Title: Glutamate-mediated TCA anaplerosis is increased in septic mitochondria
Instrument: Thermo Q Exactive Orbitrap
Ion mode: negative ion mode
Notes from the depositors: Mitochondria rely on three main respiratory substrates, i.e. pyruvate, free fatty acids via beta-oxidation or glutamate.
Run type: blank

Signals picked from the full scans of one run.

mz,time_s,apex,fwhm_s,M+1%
255.234,1915,2.0e7,10,19
227.202,1917,4.8e8,2,-
299.260,1917,3.2e7,7,-
241.218,1917,2.1e7,7,17
228.206,1918,1.6e8,3,1
212.076,1919,2.1e7,18,-
301.218,1919,1.8e7,10,23
455.412,1920,2.0e7,5,30
559.478,1920,2.0e7,7,34
227.202,1920,1.2e9,7,15
616.507,1923,1.9e7,5,41
414.303,1924,2.4e8,7,29
388.298,1925,6.0e7,7,24
339.302,1925,2.6e7,8,22
448.319,1925,1.7e7,7,26
457.402,1929,4.6e7,6,28
355.297,1929,3.1e7,9,22
212.076,1929,2.0e7,10,-
415.355,1931,2.5e7,6,25
299.202,1931,3.7e8,7,22
473.284,1933,9.8e7,7,29
277.218,1933,3.2e7,7,18
125.097,1935,1.6e7,3,-
427.392,1936,3.1e8,7,27
254.250,1936,1.2e8,8,18
125.097,1936,1.9e7,5,8
383.176,1940,2.4e7,8,9
212.076,1943,1.8e7,5,-
212.076,1955,1.9e7,18,-
355.297,1958,1.8e7,10,22
253.218,1960,1.9e8,9,18
241.218,1960,6.1e7,10,16
212.076,1966,1.9e7,3,-
369.277,1968,2.0e7,7,23
453.408,1968,3.7e7,7,28
212.076,1969,2.0e7,3,-
402.314,1970,4.7e7,7,25
487.413,1972,2.9e7,9,29
301.218,1973,2.6e7,9,22
212.076,1974,1.8e7,5,-
241.218,1978,2.0e8,9,16
212.076,1982,2.1e7,9,-
301.218,1988,1.6e7,9,22
212.076,1991,1.9e7,5,-
279.234,1994,4.9e8,9,20
677.620,1995,2.0e7,8,45
433.358,1996,1.6e7,9,24
457.403,1996,1.0e8,42,29
596.575,1998,3.1e7,17,39
212.076,1998,2.0e7,7,-
355.297,2006,6.5e7,10,22
212.076,2007,2.0e7,7,-
212.076,2011,1.9e7,4,12
212.076,2015,2.0e7,3,-
267.234,2016,1.8e7,12,19
455.423,2018,2.5e7,10,28
391.290,2018,2.2e7,101,19
159.103,2018,1.9e7,21,-
255.234,2018,1.8e7,19,16
212.076,2020,2.0e7,7,-
212.076,2026,1.8e7,3,-
443.387,2027,1.8e7,58,-
540.476,2029,1.8e7,12,32
212.076,2029,1.8e7,11,-
141.017,2036,2.2e7,3,-
159.103,2036,1.7e7,8,-
283.265,2038,5.5e7,18,20
141.017,2042,2.7e7,2,-
141.017,2043,2.8e7,8,-
141.017,2057,5.0e7,5,-
141.017,2060,6.6e7,5,4
305.024,2060,1.7e7,25,9
387.027,2061,2.0e7,23,11
141.017,2064,6.2e7,2,-
141.017,2076,4.0e7,5,-
141.017,2079,3.4e7,3,-
141.017,2085,3.6e7,8,-
201.026,2096,3.0e7,4,12
201.026,2097,2.9e7,7,6
